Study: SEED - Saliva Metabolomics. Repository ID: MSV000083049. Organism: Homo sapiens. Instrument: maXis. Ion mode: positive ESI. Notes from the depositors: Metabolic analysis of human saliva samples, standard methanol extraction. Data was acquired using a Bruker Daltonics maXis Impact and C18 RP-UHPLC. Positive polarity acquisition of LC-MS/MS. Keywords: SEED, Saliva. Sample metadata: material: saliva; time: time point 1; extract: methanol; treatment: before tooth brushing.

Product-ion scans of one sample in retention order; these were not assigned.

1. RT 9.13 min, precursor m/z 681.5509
M/Z = 264.2686,538.5180,265.2697,539.5244,282.2785,142.9398,89.0613,493.4234,537.5052,660.6602
Intensity = 100,57,22,17,14,11,11,10,9,9

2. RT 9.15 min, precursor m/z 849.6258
M/Z = 849.6264,184.0733,250.2536,506.4937,507.4988,185.0774,661.6096,251.2583,830.5959,488.4865
Intensity = 100,55,10,9,3,2,2,2,2,2

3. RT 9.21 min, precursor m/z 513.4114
M/Z = 513.4123,142.9387,144.9361,256.2652,282.2765,283.2637,511.3052,97.1017,511.3831,109.1021
Intensity = 100,27,2,1,1,1,1,1,1,1

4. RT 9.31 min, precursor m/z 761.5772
M/Z = 184.0736,761.5745,185.0771,758.5681,759.5711,125.0003,86.0969,186.0779
Intensity = 100,27,6,5,3,2,1,1

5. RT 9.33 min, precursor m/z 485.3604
M/Z = 485.3592,483.3794,121.0628,123.0439
Intensity = 100,4,2,2

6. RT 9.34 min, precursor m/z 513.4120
M/Z = 513.4119,142.9395,283.2634,256.2626,160.9474,511.4180,262.2523,511.2451
Intensity = 100,52,5,4,3,2,2,2

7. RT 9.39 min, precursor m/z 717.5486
M/Z = 717.5478,184.0737,577.5184,578.5211,185.0772,575.5021,339.2907,262.2530,580.5266,579.5222
Intensity = 100,69,17,7,3,2,2,2,2,1

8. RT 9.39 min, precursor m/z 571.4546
M/Z = 571.4535,280.2635,262.2534,263.2386,264.2688,298.2741,281.2667,252.2693,534.4908,282.2766
Intensity = 100,30,9,8,7,7,6,4,3,2

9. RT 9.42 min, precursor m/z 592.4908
M/Z = 592.4914,589.4128,589.9097,142.9389,590.4523,184.0739,104.1085,264.2696,589.4775,125.0015
Intensity = 100,15,8,8,8,7,6,5,3,3

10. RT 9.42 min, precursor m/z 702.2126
M/Z = 184.0740,355.0701,299.0631,223.0640,359.0295,356.0710,285.0105,371.1001,341.0183,357.0683
Intensity = 100,81,31,31,28,28,23,20,18,17

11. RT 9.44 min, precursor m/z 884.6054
M/Z = 884.6055,184.0731,264.2678
Intensity = 100,1,1

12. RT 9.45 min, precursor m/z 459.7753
M/Z = 264.2700,265.2704,339.1994,236.9903,282.2787,457.3700,176.9686,252.2683,200.9651,160.9742
Intensity = 100,24,12,12,10,8,8,8,7,7

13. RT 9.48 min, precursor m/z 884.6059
M/Z = 884.6055,184.0759,264.2684
Intensity = 100,1,1

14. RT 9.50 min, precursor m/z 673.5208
M/Z = 536.5029,673.5207,537.5069,253.2161,264.2696,284.2961,326.3051,533.4528,538.5167,518.4914
Intensity = 100,65,23,4,3,3,3,3,2,2

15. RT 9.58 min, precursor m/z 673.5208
M/Z = 673.5220,536.5035,533.4570,537.5070,534.4578,264.2690,538.5187,535.4608,326.3059,253.2174
Intensity = 100,87,38,22,13,7,7,4,3,3

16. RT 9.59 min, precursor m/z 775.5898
M/Z = 184.0738,775.5892,772.5828,185.0762,773.5882,591.5340,631.5607,124.9998,86.0965,385.2724
Intensity = 100,95,7,6,4,2,2,1,1,1

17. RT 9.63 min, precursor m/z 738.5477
M/Z = 738.5485,184.0737,185.0767,681.4824,484.3282,558.4898,146.9828,682.4877,186.0786
Intensity = 100,17,2,2,1,1,1,1,1

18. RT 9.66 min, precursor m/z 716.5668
M/Z = 264.2694,184.0741,252.2693,518.4940,265.2724,282.2797,536.5038,519.4970,506.4927,575.5034
Intensity = 100,46,24,21,20,13,12,9,6,6

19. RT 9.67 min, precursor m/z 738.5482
M/Z = 184.0737,738.5480,185.0772,681.4854,601.5189,164.0081,186.0789,735.4984,682.4889,595.4730
Intensity = 100,70,17,7,7,5,5,4,3,3

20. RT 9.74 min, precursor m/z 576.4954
M/Z = 576.4955,573.4939,574.4042,574.9055,574.4985,282.2787,558.4904,515.4473,264.2654,85.1008
Intensity = 100,12,10,9,7,1,1,1,1,1

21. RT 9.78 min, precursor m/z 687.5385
M/Z = 687.5377,550.5199,306.2805,264.2668,184.0736,530.4938,551.5214,685.5616,265.2731,545.4553
Intensity = 100,12,7,5,4,2,2,2,2,2

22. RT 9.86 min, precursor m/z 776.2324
M/Z = 184.0737,355.0697,359.0294,299.0624,356.0717,285.0106,371.1017,223.0636,281.0504,429.0886
Intensity = 100,62,23,23,20,16,15,15,14,14

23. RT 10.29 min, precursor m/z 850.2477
M/Z = 355.0698,371.1019,356.0705,299.0624,429.0898,359.0291,223.0646,285.0101,281.0516,341.0196
Intensity = 100,42,39,32,27,25,24,20,20,19

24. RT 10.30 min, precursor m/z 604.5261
M/Z = 604.5272,601.5266,602.5282,334.2378,587.5035,557.4824,352.2524,588.4916,227.1994,586.5573
Intensity = 100,22,13,3,2,2,2,2,1,1

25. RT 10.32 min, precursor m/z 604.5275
M/Z = 601.5267,604.5271,602.5270,227.2007,323.2559,587.4981,321.2408,334.2395,255.2331,109.1001
Intensity = 100,61,47,28,19,15,12,9,7,7

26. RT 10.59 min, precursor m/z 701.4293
M/Z = 645.3683,646.3708,699.5907,647.3705,228.1488,497.2796,701.4277,698.5446,698.5914,697.5540
Intensity = 100,48,18,12,10,8,7,5,4,4

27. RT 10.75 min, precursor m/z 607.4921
M/Z = 604.4907,607.4905,605.4984,605.4318,283.2672,348.2632,586.5513,362.2651,585.5379,264.2725
Intensity = 100,81,55,8,5,4,4,3,3,3

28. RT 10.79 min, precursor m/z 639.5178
M/Z = 639.5167,283.2641,637.5106,311.2949,256.2352,195.0973
Intensity = 100,1,1,1,1,1

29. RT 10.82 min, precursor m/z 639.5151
M/Z = 639.5159,283.2651,637.5016,637.4380,255.2318,311.2989,495.4428,636.5509,551.5103,181.0825
Intensity = 100,4,3,2,1,1,1,1,1,1

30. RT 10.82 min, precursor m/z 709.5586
M/Z = 709.5583,707.5502,707.5757,706.4459,707.4453,639.4971,707.1624,706.5530,223.1015,640.4968
Intensity = 100,3,3,2,2,2,1,1,1,1

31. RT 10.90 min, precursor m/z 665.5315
M/Z = 665.5325,283.2637,311.2949,577.5189,521.4593,663.5242,522.4603,312.3001,578.5223,662.5371
Intensity = 100,15,13,6,5,5,3,3,2,2

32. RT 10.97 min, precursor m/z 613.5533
M/Z = 613.5535,281.2476,610.5082,611.5251,283.2627,219.2106,282.2829,121.1023,282.2526,253.2166
Intensity = 100,32,14,8,8,5,4,3,3,3

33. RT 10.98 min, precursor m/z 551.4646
M/Z = 551.4639,278.2870,300.2901,282.2811,264.2693,298.3477,549.4342,296.2932
Intensity = 100,1,1,1,1,1,1,1

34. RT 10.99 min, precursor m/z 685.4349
M/Z = 685.4348,683.5310
Intensity = 100,1

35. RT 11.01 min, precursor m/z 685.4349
M/Z = 685.4351
Intensity = 100

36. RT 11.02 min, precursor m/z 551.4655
M/Z = 264.2693,551.4632,250.2532,265.2712,282.2796,278.2856,252.2689,251.2583,268.2621,534.5302
Intensity = 100,32,30,22,19,13,10,6,6,6

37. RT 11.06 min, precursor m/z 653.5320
M/Z = 653.5325,651.5202,264.2701,281.0736,283.2643,651.4143,282.2756,269.2465,650.5415,181.0822
Intensity = 100,2,2,1,1,1,1,1,1,1

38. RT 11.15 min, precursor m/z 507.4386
M/Z = 507.4373,505.3517,254.2861,207.1093,268.3028,283.2638,505.4603,253.1410,504.4747
Intensity = 100,11,9,6,6,5,5,4,4

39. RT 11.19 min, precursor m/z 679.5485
M/Z = 679.5461,676.5820,677.5893,677.5229,615.4926,677.4462,264.2701,311.2937,607.3868,635.4547
Intensity = 100,49,32,29,27,13,11,9,8,8

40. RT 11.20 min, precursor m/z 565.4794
M/Z = 565.4802,282.3154,550.5545,282.2791,563.4631,283.3157,310.3139,300.3270,264.2684,284.2935
Intensity = 100,11,4,3,3,2,2,1,1,1

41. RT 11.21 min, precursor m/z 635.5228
M/Z = 635.5215,264.2677,283.2648,311.2946,633.4521,282.2742,614.5881,633.5120,265.2734,633.4081
Intensity = 100,13,7,5,3,2,2,2,2,2

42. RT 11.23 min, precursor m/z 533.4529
M/Z = 533.4533,531.3822,282.2792,531.4794,209.0788,530.4233
Intensity = 100,11,5,4,3,2

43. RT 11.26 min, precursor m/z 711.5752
M/Z = 711.5742,708.5408,709.5432,650.5645,641.5056,709.6061,642.5159,284.2683
Intensity = 100,1,1,1,1,1,1,1

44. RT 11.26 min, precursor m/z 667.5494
M/Z = 667.5481,577.5185,311.2926,283.2643,665.5350,664.4431,284.2684,197.0806,312.3018,665.4734
Intensity = 100,5,5,4,4,3,1,1,1,1

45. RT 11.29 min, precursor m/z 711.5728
M/Z = 711.5745,641.5095,709.5584,642.5127,708.5347,650.5653,708.4694,709.1768,589.4841,652.5687
Intensity = 100,28,16,13,5,3,3,3,2,2

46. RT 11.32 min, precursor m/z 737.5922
M/Z = 737.5908,735.5800,734.6484,672.6216,603.4894,667.5181,670.6074,673.6285,184.0784,81.0310
Intensity = 100,7,2,2,2,1,1,1,1,1

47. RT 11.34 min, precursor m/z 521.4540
M/Z = 521.4533,519.3657,519.2608,270.3173,298.3505,195.0942,277.1406,518.3729,193.0862,191.1786
Intensity = 100,8,7,6,6,4,4,4,4,4

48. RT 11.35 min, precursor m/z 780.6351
M/Z = 780.6311,184.0737,615.4984,641.5010,381.1937,777.6730,355.0706,251.1286,778.6055,777.4474
Intensity = 100,2,2,2,1,1,1,1,1,1

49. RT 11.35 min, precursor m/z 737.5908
M/Z = 737.5905,735.5735,603.5018,735.4490,672.6204,734.5605,668.5284
Intensity = 100,11,1,1,1,1,1

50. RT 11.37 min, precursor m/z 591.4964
M/Z = 591.4955,588.5323,589.5361,264.2694,589.4308,252.2696,589.3807,306.2950,282.2806,305.2986
Intensity = 100,16,8,3,2,1,1,1,1,1

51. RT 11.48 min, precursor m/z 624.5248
M/Z = 624.5259,622.0291,540.0039,282.2791,621.4279,477.9869,621.4989,413.9767,622.3283,567.4735
Intensity = 100,59,6,4,4,3,2,2,2,2

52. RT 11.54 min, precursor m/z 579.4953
M/Z = 579.4948,282.2821,577.4673,549.4851,577.3853,562.4825,299.3068,283.2708,562.5665,165.0948
Intensity = 100,4,3,3,2,2,2,2,2,2

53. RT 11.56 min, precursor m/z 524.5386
M/Z = 522.5967,268.2993,256.2664,506.5237,284.2928,270.3163,522.5204,123.0445,269.3006,139.0768
Intensity = 100,16,10,5,5,4,3,3,3,2

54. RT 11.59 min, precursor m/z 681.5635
M/Z = 681.5625,679.5512,495.2640,679.4968,309.2734,678.4774,311.2943,283.2657,297.2771,298.2785
Intensity = 100,7,4,4,3,2,2,2,2,2

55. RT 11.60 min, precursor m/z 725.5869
M/Z = 725.5879,685.4351,723.5728,686.4322,722.5035,722.5897,723.4478,687.4423,723.6792
Intensity = 100,41,22,14,8,8,8,7,6

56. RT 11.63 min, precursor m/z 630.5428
M/Z = 630.5427,346.2736,347.2767,627.5712,628.4291,269.2453,355.0713,266.2794,285.0048,297.2816
Intensity = 100,14,6,5,5,4,4,3,2,2

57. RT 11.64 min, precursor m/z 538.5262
M/Z = 282.2794,283.2821,535.4723,536.6097,536.4715,281.2963,300.2911,299.3082,310.3124,256.2632
Intensity = 100,29,17,16,14,14,13,11,10,9

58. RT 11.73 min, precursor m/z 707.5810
M/Z = 707.5784,643.5295,705.5673,644.5291,703.9926,705.5111,327.2281,123.0429
Intensity = 100,22,10,8,5,5,3,2

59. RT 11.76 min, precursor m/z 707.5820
M/Z = 707.5789,643.5316,644.5309,705.5683,705.5239,705.6531,704.5108,265.2585
Intensity = 100,16,5,3,3,2,2,1

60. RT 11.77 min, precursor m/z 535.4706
M/Z = 535.4702,282.2809,299.3062,281.2971,256.2622,533.3702,283.2896,309.2749,532.3877,264.2711
Intensity = 100,15,4,3,3,2,2,2,2,1

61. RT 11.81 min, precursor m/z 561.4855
M/Z = 561.4865,559.5171,264.2682,559.3837,559.4271,250.2543,293.1702,559.1241,307.1537,238.2523
Intensity = 100,87,11,8,6,6,3,3,3,3

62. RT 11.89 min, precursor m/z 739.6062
M/Z = 739.6056,669.5402,737.4964,123.0409,670.5452,737.5829,737.6422,605.4976,283.2632,284.2676
Intensity = 100,2,1,1,1,1,1,1,1,1

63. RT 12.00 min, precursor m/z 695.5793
M/Z = 695.5795,311.2959,551.5243,312.2958,693.5673,577.5179,693.4675,120.9651,597.4801,631.5309
Intensity = 100,7,2,2,1,1,1,1,1,1

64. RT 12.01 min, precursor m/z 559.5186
M/Z = 559.5162,557.4481
Intensity = 100,4

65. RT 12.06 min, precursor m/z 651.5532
M/Z = 651.5544,648.4559,649.5486,649.4116,649.4678,648.5702,367.2855,339.2915,311.2973,606.5051
Intensity = 100,7,3,3,3,2,2,2,2,1

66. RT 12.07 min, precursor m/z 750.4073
M/Z = 709.3800,711.3801,710.3840,712.3826,713.3864,693.3497
Intensity = 100,52,50,20,4,2

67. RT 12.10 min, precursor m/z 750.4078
M/Z = 709.3803,710.3837,711.3801,712.3822,713.3853,693.3506,361.2733,695.3480
Intensity = 100,51,51,20,3,2,1,1
